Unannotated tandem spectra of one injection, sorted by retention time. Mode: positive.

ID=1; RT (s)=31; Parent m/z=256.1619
98.0321:234
112.0601:74
124.0866:83
127.0618:118
152.0846:198
169.1127:688
195.0940:71
197.1096:999
198.1134:62
256.1615:179

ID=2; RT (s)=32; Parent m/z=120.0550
77.0075:366
91.0252:478
92.0286:56
95.0195:135
102.0200:63
103.0269:999
104.0300:113
105.0176:426
118.0387:91
120.0545:110

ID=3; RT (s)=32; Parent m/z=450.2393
84.0509:256
126.0664:740
150.0694:172
196.0783:288
221.1120:137
227.1222:172
320.1860:231
366.1935:999
367.1963:229
396.2057:372

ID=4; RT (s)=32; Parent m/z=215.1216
70.0329:450
72.0491:542
84.0508:160
85.0111:97
99.0637:119
116.0444:999
125.0457:309
126.0673:70
127.0618:236
169.0391:72

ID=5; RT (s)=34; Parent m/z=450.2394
84.0512:208
126.0662:678
150.0685:138
196.0783:306
221.1109:146
227.1228:138
320.1861:295
366.1938:999
367.1968:206
396.2060:305

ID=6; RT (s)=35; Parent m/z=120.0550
77.0081:562
91.0248:377
95.0202:318
96.0208:76
103.0257:999
104.0299:193
105.0177:224
106.0200:100
118.0364:105
120.0543:191

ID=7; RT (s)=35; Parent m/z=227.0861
70.0331:325
84.0144:999
84.0506:127
116.0445:823
146.0739:178
164.0855:215
180.0822:189
181.0774:301
208.0801:137
209.0756:100

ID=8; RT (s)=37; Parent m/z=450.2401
84.0510:222
126.0663:646
150.0691:142
196.0790:341
226.0909:139
227.1224:172
320.1869:265
366.1937:999
367.1969:211
396.2051:362

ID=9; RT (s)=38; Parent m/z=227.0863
70.0331:403
84.0146:999
84.0508:89
116.0443:648
125.0470:85
134.0713:87
135.0669:93
164.0853:109
180.0813:136
181.0765:230

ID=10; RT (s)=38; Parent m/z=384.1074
116.0444:45
136.0380:130
162.0563:209
188.0379:135
192.0334:146
206.0496:107
234.0463:159
252.0580:999
253.0612:104
384.1076:33

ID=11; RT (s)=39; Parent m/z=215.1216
70.0328:126
72.0490:125
97.0476:127
116.0451:399
125.0461:999
127.0618:71
135.0675:96
141.0428:159
151.0271:133
169.0401:530

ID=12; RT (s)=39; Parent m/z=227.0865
70.0333:479
84.0144:999
84.0509:161
108.0183:75
116.0449:627
128.0450:122
134.0716:117
164.0853:100
180.0834:79
181.0773:220

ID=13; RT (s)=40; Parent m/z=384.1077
116.0441:31
136.0378:125
162.0563:185
188.0380:120
192.0332:122
206.0495:97
234.0463:146
252.0580:999
253.0602:104
384.1064:30

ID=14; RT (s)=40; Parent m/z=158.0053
80.0199:28
84.0148:88
100.0468:54
111.9948:396
112.0502:81
113.0031:999
114.0067:35
139.9933:75
140.0461:27
158.0047:498

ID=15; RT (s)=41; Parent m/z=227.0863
70.0335:513
84.0147:999
84.0509:141
116.0445:804
121.0510:162
128.0462:191
134.0702:176
149.0470:152
167.0599:128
181.0774:248

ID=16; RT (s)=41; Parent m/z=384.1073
136.0375:111
162.0561:212
188.0370:109
192.0325:132
206.0502:97
227.0880:28
234.0468:156
252.0581:999
253.0603:119
384.1068:28

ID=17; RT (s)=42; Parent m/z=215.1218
70.0332:94
72.0495:45
97.0479:204
116.0446:155
123.0286:47
125.0460:999
126.0492:42
141.0422:151
151.0271:134
169.0401:527

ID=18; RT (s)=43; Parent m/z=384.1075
116.0446:26
136.0378:138
162.0559:237
188.0373:153
192.0327:147
206.0499:108
234.0464:167
252.0581:999
253.0607:114
384.1072:45

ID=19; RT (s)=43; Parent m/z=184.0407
69.0006:57
78.9872:346
91.0252:58
96.0165:142
97.0004:412
121.0395:98
124.9980:999
137.0471:70
165.0266:273
166.0312:106

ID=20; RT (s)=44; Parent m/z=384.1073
136.0379:138
162.0559:238
163.0576:31
188.0374:135
192.0327:158
206.0494:101
234.0463:148
252.0579:999
253.0605:103
384.1071:27

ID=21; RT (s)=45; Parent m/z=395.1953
132.0774:364
136.0157:163
136.0522:166
152.0482:191
184.0411:272
200.0730:178
215.1221:267
233.1335:241
311.1492:999
341.1606:234

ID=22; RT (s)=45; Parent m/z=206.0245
103.0258:183
128.0243:999
129.0272:183
130.0410:477
133.0510:192
146.0360:463
149.0241:207
158.0372:427
166.0515:169
176.0499:675

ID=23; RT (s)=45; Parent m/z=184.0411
78.9871:476
94.0357:72
96.0155:108
97.0007:387
108.0177:103
124.9983:999
126.0027:60
137.0484:81
165.0266:115
166.0289:54

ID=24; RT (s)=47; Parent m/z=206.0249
128.0247:999
129.0247:160
130.0401:402
146.0362:402
149.0226:220
149.0843:210
158.0374:330
166.0509:290
176.0506:465
177.0542:117

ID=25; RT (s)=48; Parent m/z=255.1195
84.0507:127
94.0360:80
120.0546:101
133.0642:118
146.0738:71
148.0892:999
149.0922:75
158.0750:110
175.1025:259
176.0867:77

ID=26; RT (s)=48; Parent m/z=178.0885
107.0204:121
108.0286:120
133.0264:100
134.0346:567
135.0421:547
136.0498:128
162.0561:107
163.0630:189
176.0743:181
178.0884:999

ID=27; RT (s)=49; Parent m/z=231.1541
69.0377:111
70.0331:197
84.0139:72
84.0504:249
86.0673:999
116.0446:212
126.0660:102
127.0084:211
130.0624:79
156.0331:90

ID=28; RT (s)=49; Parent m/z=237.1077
84.0511:203
120.0554:156
123.0301:539
133.0628:177
146.0734:440
148.0891:999
158.0741:139
175.1027:214
193.1147:199
237.1069:169

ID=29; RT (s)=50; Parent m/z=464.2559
126.0663:726
164.0857:302
178.1026:442
189.1042:383
194.0988:737
230.1228:367
267.1198:458
380.2102:999
381.2134:237
410.2209:731

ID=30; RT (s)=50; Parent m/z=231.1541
69.0378:100
70.0334:94
84.0509:190
86.0669:999
100.0475:68
116.0439:180
127.0070:152
130.0404:82
156.0344:69
185.0532:62

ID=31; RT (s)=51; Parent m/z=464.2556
126.0663:706
164.0860:285
178.1022:501
189.1042:354
194.0992:776
196.1140:249
230.1232:308
267.1197:455
380.2100:999
410.2224:707

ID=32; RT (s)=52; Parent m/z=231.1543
70.0331:181
72.0498:151
84.0523:100
86.0664:999
87.0707:61
116.0450:334
126.0671:78
127.0075:131
184.0843:77
185.0517:299

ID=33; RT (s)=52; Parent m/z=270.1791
86.0666:54
98.0317:221
138.1046:115
141.0785:56
166.1020:141
183.1299:622
184.1323:63
211.1267:999
212.1304:90
270.1790:161

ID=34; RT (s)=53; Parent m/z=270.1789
98.0319:220
138.1037:128
141.0783:101
166.1016:151
183.1296:661
184.1326:53
211.1266:999
212.1291:94
253.1517:61
270.1783:185

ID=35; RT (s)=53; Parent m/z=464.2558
126.0662:696
164.0855:258
178.1027:406
189.1038:313
194.0988:704
230.1237:391
267.1200:407
380.2101:999
381.2125:236
410.2225:626

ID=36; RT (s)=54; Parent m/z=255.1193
84.0510:114
94.0365:82
120.0552:119
133.0631:98
146.0739:81
148.0893:999
149.0923:82
158.0741:101
175.1025:241
176.0870:62

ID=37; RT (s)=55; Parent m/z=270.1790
98.0319:221
138.1039:111
141.0788:96
166.1010:136
183.1296:633
184.1328:54
211.1266:999
212.1297:91
253.1512:56
270.1790:167

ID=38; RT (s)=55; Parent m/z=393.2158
164.0857:444
196.0782:159
196.1142:226
212.1111:328
230.1226:999
309.1694:782
310.1734:144
339.1815:207
355.1769:229
357.1923:321

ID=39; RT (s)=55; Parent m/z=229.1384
69.0377:127
70.0338:404
72.0494:147
84.0508:140
86.0668:795
116.0443:999
121.0429:72
127.0086:125
156.0565:78
185.0507:215

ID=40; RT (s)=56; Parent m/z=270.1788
98.0318:224
138.1038:112
141.0791:102
166.1015:149
183.1296:669
184.1325:58
211.1266:999
212.1297:87
253.1523:49
270.1784:197

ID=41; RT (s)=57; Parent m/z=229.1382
69.0387:48
70.0332:320
72.0489:90
84.0515:66
86.0665:634
116.0450:999
127.0070:133
136.0506:48
154.0620:56
185.0518:166

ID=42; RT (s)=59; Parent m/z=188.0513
91.0252:219
115.0279:370
116.0332:84
117.0326:156
118.0392:999
142.0417:231
143.0498:756
144.0568:253
146.0368:298
170.0392:100

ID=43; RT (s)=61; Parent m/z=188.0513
91.0250:184
115.0278:360
116.0326:64
117.0321:191
118.0392:999
142.0415:221
143.0496:646
144.0567:193
146.0368:270
170.0386:74

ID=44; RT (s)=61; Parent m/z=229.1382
69.0370:47
70.0331:294
72.0494:43
84.0502:53
86.0668:438
110.0438:30
116.0443:999
127.0063:41
133.0517:37
185.0546:50

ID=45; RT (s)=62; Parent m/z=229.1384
70.0326:273
72.0490:71
84.0513:34
86.0665:502
87.0692:20
96.0527:21
98.0328:39
116.0446:999
117.0491:29
127.0078:51

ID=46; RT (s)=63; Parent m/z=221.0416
107.0328:249
108.0411:821
120.0543:57
159.0566:78
161.0863:95
169.0414:78
185.0623:874
186.0701:999
187.0725:104
221.0416:234

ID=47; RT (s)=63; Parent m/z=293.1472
86.0302:377
86.0675:332
95.0330:214
120.0541:247
132.0405:465
134.0470:461
137.0840:319
139.0993:301
219.1435:999
247.1391:308

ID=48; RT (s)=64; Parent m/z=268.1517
98.0317:118
125.0458:543
141.0789:64
154.0510:123
181.1145:132
183.1299:373
209.1107:999
210.1149:116
211.1270:436
226.1389:191

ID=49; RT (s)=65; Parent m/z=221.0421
107.0328:239
108.0409:710
159.0577:85
161.0862:65
169.0425:65
170.0510:87
185.0625:889
186.0702:999
187.0710:62
221.0416:257

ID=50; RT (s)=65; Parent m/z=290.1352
72.0486:463
84.0506:407
86.0299:321
98.0687:316
132.0414:682
134.0479:310
143.0945:716
144.0788:461
219.1443:424
290.1356:999

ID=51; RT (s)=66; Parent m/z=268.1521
98.0321:93
125.0459:498
154.0507:97
181.1138:139
183.1298:235
209.1111:999
210.1143:80
211.1267:284
226.1387:192
268.1522:62

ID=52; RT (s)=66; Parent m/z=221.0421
107.0334:259
108.0411:626
159.0593:72
161.0861:50
169.0443:47
170.0492:59
185.0626:717
186.0704:999
187.0739:66
221.0419:189

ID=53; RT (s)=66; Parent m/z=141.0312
70.0075:11
70.9807:133
96.9999:114
98.0078:69
115.0266:25
126.0063:999
127.0095:96
141.0313:244

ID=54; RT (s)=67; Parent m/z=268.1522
84.0513:72
125.0457:561
153.0435:60
154.0517:104
181.1148:112
183.1293:138
209.1107:999
210.1138:109
211.1259:149
226.1377:172

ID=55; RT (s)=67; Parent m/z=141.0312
70.9805:64
96.9996:107
98.0066:27
115.0280:16
117.0310:14
126.0061:999
127.0093:73
141.0306:186

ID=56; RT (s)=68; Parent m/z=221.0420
107.0336:220
108.0410:643
159.0574:65
161.0858:37
169.0429:80
170.0505:56
185.0628:836
186.0703:999
187.0735:62
221.0419:258

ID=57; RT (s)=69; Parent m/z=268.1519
84.0506:73
125.0458:543
153.0436:51
154.0518:108
181.1135:140
183.1292:69
209.1107:999
210.1146:80
211.1254:89
226.1385:202

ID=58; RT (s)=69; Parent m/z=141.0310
70.9802:132
97.0005:110
98.0080:31
126.0060:999
127.0095:102
128.0077:13
141.0315:255

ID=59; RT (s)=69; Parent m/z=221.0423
107.0331:247
108.0413:749
159.0567:72
161.0865:67
169.0408:52
170.0494:92
185.0623:793
186.0702:999
187.0722:70
221.0413:177

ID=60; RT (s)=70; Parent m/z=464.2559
84.0507:272
126.0662:727
164.0856:178
210.0947:430
221.1116:170
290.1349:306
334.2022:267
380.2098:999
381.2130:215
410.2224:364

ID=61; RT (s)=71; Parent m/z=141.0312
70.9809:102
96.9986:89
98.0072:57
124.9986:16
126.0061:999
127.0101:117
141.0316:256

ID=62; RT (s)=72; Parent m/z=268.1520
84.0508:59
125.0457:500
153.0433:54
154.0508:101
181.1138:135
209.1107:999
210.1145:77
211.1250:66
226.1380:208
268.1504:53

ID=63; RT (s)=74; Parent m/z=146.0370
77.0080:47
91.0255:130
95.0214:33
104.0217:47
105.0172:51
117.0311:83
118.0399:73
128.0237:62
129.0217:23
146.0372:999

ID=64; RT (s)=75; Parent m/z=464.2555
84.0507:286
126.0661:729
164.0861:168
210.0948:463
240.1076:180
241.1390:154
334.2025:258
380.2101:999
381.2127:237
410.2208:368

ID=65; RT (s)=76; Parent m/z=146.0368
77.0067:41
91.0247:157
95.0208:25
104.0214:72
105.0166:25
117.0315:58
118.0395:110
128.0243:65
129.0243:22
146.0373:999

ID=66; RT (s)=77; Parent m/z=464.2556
84.0508:311
126.0662:691
210.0945:431
221.1107:184
240.1075:185
241.1391:150
334.2020:253
380.2100:999
381.2140:211
410.2217:338

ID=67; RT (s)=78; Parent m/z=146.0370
77.0071:34
91.0247:131
95.0204:22
104.0229:72
105.0164:52
117.0310:96
118.0401:106
128.0237:53
129.0217:18
146.0373:999

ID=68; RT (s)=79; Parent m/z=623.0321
393.9631:197
413.9699:100
415.9659:108
455.9833:159
475.9887:157
477.9842:364
540.0033:813
541.0107:89
558.0133:265
623.0316:999

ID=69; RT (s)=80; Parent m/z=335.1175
84.0502:124
112.0491:999
120.0545:122
126.0674:140
170.0428:315
172.0770:122
212.0562:159
229.0827:104
230.0689:170
247.0959:121

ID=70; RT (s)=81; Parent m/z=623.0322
331.9420:84
393.9640:146
413.9699:103
415.9669:102
455.9806:151
475.9910:185
477.9872:308
540.0043:830
558.0150:259
623.0314:999

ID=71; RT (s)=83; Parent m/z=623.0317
331.9417:102
393.9649:149
413.9695:119
455.9830:160
475.9891:165
477.9858:308
540.0033:845
541.0048:101
558.0140:254
623.0316:999

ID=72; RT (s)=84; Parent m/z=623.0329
393.9643:184
413.9700:120
415.9661:90
455.9826:183
475.9905:184
477.9849:353
540.0045:947
541.0062:120
558.0148:318
623.0314:999

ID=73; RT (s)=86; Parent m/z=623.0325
393.9628:172
413.9706:150
415.9642:122
455.9814:163
475.9893:212
477.9834:306
540.0039:902
541.0058:128
558.0154:348
623.0327:999

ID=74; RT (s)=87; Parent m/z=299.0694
70.0328:154
74.9953:350
84.0506:214
97.0005:271
102.9928:240
112.0859:216
137.0221:999
145.0088:692
158.0964:328
163.0206:481

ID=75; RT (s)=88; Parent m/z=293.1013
120.0547:304
130.0404:454
132.0207:228
158.0383:999
159.0408:103
160.0546:88
166.0645:105
201.0838:588
202.0872:75
247.0930:280

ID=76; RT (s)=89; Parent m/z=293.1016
84.0506:74
120.0550:344
130.0410:457
132.0202:161
158.0385:999
159.0420:93
160.0522:99
175.1015:77
201.0837:541
247.0940:281

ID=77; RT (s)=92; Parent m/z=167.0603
84.9297:131
103.0262:54
107.0334:113
108.0410:300
120.0576:59
121.0500:999
122.0577:356
123.0639:82
149.0510:45
167.0605:183

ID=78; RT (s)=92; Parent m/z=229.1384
70.0327:137
84.0495:73
86.0665:143
94.0354:78
105.0426:128
116.0439:261
156.0340:76
183.0730:361
210.0588:999
211.0637:118

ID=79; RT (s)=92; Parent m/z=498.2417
84.0517:336
126.0660:739
189.1042:342
212.0883:620
228.0848:682
229.0881:254
267.1198:334
414.1953:999
415.2002:310
444.2055:561

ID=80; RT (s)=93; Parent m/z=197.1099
83.0304:999
84.0324:97
84.0508:325
106.0376:199
109.0510:102
126.0670:122
132.0580:113
134.0718:745
150.0740:93
197.1101:812

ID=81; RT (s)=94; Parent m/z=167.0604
84.9297:134
103.0262:81
107.0335:99
108.0408:284
111.0284:59
120.0546:114
121.0507:999
122.0579:467
149.0000:50
167.0603:145

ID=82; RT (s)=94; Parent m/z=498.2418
120.0546:211
126.0663:592
189.1048:324
212.0898:356
228.0853:850
267.1194:406
414.1956:999
415.1973:343
426.1952:294
444.2072:882

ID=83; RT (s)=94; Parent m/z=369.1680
70.0330:107
84.0517:163
110.0438:102
116.0442:545
127.0624:463
155.0593:294
173.0711:443
175.0989:104
176.0636:109
197.0739:999

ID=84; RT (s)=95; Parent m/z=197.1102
83.0304:999
84.0514:225
95.0310:105
106.0378:117
120.0545:120
122.0560:138
123.0663:143
134.0719:666
149.0848:94
197.1100:784

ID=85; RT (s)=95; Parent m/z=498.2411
84.0517:364
126.0669:481
212.0911:468
228.0849:600
267.1208:484
414.1955:999
415.2011:348
426.1944:369
444.2061:729
445.2130:308

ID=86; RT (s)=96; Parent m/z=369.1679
70.0327:117
84.0501:147
116.0445:416
127.0613:367
155.0596:218
173.0706:211
177.0824:125
195.0950:115
197.0738:999
198.0779:106

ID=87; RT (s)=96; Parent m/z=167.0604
77.0061:76
84.9307:313
107.0310:116
108.0417:193
120.0550:99
121.0502:999
122.0574:480
123.0631:76
149.0500:87
167.0608:76

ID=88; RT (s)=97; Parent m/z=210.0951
84.0521:43
96.0158:999
121.0506:55
135.0674:63
138.1032:46
147.0692:199
150.0680:97
181.0746:51
193.0809:67
210.0951:423

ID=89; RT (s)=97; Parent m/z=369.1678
70.0333:68
116.0444:410
120.0547:61
127.0617:406
155.0609:211
173.0721:254
175.0994:62
197.0741:999
198.0804:82
254.0977:63

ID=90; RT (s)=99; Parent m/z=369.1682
84.0501:100
116.0445:443
127.0623:314
155.0591:230
173.0714:237
175.1008:59
176.0617:96
177.0836:62
197.0735:999
198.0763:63

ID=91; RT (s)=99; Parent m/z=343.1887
70.0332:264
84.0511:109
86.0671:386
136.0526:94
143.0950:223
152.0587:95
156.0797:78
173.0711:999
174.0748:105
201.1030:80

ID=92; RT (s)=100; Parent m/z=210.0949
96.0159:999
121.0524:72
133.0513:47
135.0667:70
147.0678:113
150.0690:89
163.0639:49
181.0770:102
193.0800:59
210.0946:351

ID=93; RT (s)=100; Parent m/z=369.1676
70.0337:63
86.0672:47
112.0851:51
116.0443:348
127.0622:417
128.0456:48
155.0598:221
173.0726:247
197.0729:999
198.0753:100

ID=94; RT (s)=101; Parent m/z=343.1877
70.0335:267
86.0664:166
141.0798:83
143.0939:260
152.0557:84
166.0288:74
173.0720:999
174.0752:68
210.0954:69
229.1372:75

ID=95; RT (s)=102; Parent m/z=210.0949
95.0327:51
96.0161:999
121.0504:53
133.0513:54
135.0672:100
147.0674:80
150.0683:65
163.0656:90
181.0775:134
210.0955:385

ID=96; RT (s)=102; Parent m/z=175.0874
69.0378:148
72.9519:49
86.0667:999
99.9668:110
101.9829:72
126.9801:79
128.9781:88
130.0409:81
154.9786:173
156.9752:84

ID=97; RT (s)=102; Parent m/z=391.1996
150.0687:194
164.0864:184
198.0932:151
212.1108:245
216.1065:310
230.1227:999
294.0930:157
307.1537:487
309.1706:338
355.1773:293

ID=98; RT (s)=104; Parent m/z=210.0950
96.0159:999
97.0194:60
135.0668:205
147.0684:157
151.0625:61
163.0645:76
165.0792:56
181.0775:249
193.0789:77
210.0948:363

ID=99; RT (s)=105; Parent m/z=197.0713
70.0339:230
72.0492:196
100.0464:170
124.0870:512
137.0467:125
140.0824:118
141.1148:113
153.0437:151
154.0513:999
169.1124:253

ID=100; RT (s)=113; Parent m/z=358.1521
84.0511:203
113.0824:197
120.0295:224
136.0514:170
141.0790:999
158.0939:233
166.0393:217
169.0753:225
181.0778:213
211.0883:594

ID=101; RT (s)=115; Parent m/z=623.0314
331.9439:100
393.9639:247
413.9706:156
415.9679:132
455.9840:184
475.9892:242
477.9854:390
540.0037:964
558.0159:336
623.0311:999

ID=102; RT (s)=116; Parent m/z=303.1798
84.0153:75
84.0518:126
98.0688:693
112.0844:157
142.0658:78
144.0781:999
146.0379:157
158.0952:212
160.0517:96
257.1722:112

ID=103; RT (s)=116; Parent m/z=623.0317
331.9443:99
393.9633:214
413.9706:148
415.9665:140
455.9836:171
475.9897:233
477.9857:394
540.0042:965
558.0143:309
623.0321:999

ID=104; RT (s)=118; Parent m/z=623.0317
393.9637:216
413.9704:124
415.9663:128
455.9825:151
475.9888:191
477.9844:325
540.0033:999
541.0034:102
558.0143:309
623.0319:940

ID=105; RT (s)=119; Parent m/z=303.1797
84.0503:129
98.0323:82
98.0681:611
112.0858:102
144.0779:999
145.0845:90
158.0962:394
188.0500:86
214.0798:91
231.0492:92

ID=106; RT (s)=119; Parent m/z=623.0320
331.9424:114
393.9625:218
413.9710:112
415.9665:116
455.9818:183
475.9882:212
477.9850:350
540.0035:913
558.0162:245
623.0314:999

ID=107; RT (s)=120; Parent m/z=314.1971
84.0518:603
86.0667:364
98.0685:395
126.0664:614
142.0641:507
201.1051:999
210.0738:725
224.0909:452
227.1026:336
238.0704:318

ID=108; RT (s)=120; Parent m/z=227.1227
108.0175:190
136.0765:78
137.0835:309
149.0846:281
158.0058:442
161.0833:114
163.1021:175
165.0797:120
191.0996:144
212.0203:999

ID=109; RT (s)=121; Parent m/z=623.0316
331.9435:106
393.9655:172
413.9695:98
415.9673:109
455.9832:153
475.9888:234
477.9856:379
540.0051:933
558.0170:281
623.0322:999

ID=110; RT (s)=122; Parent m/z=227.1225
108.0174:158
125.0463:113
136.0749:78
137.0840:196
149.0857:140
158.0052:514
161.0851:74
163.1004:124
191.0989:64
212.0201:999

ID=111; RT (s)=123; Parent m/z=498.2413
84.0507:390
126.0667:903
198.0735:219
244.0817:596
274.0941:258
275.1262:223
368.1898:247
414.1960:999
415.1992:358
444.2088:502

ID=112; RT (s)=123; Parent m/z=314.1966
84.0509:602
86.0668:265
98.0689:375
126.0668:566
128.0466:256
142.0629:471
201.1048:999
210.0735:771
224.0902:591
252.0874:335

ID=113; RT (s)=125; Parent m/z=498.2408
84.0510:201
126.0664:689
221.1127:147
244.0818:574
274.0944:229
275.1252:138
368.1882:165
414.1954:999
415.2001:285
444.2083:344

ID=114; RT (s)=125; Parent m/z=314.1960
84.0517:501
98.0683:382
126.0673:535
142.0626:499
182.0772:438
201.1054:930
210.0730:999
224.0895:526
238.0703:435
252.0888:502

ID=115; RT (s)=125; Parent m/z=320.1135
120.0542:146
130.0404:199
132.0561:139
146.0370:582
159.0699:435
170.0405:124
173.0713:130
188.0511:999
189.0552:122
205.0799:135

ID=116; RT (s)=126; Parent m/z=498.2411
84.0506:261
126.0665:678
221.1116:169
244.0821:467
274.0933:273
275.1248:174
346.1649:145
414.1957:999
415.1974:313
444.2066:418

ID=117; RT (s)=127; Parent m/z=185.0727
70.0338:33
85.0094:308
94.0354:34
96.0519:60
97.0106:132
110.0742:67
111.0309:34
139.0626:999
140.0658:53
168.0497:37

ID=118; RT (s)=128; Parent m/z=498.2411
84.0510:197
126.0665:730
221.1114:172
244.0817:528
274.0941:281
275.1256:221
368.1851:185
414.1955:999
415.1988:257
444.2068:405

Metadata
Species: Amycolatopsis sp. AA4
Acquired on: impact HD
Sample: method: C18 reversed phase, positive ESI, Q-TOF (impact HD); genome: CP024894; time: 4 days; extract: 50% methanol in water; medium: ISP2 agar; strain: AA4
Project: Amycolatopsis sp AA4 - small dataset
Keywords: Amycolatopsis, Actinobacteria
Repository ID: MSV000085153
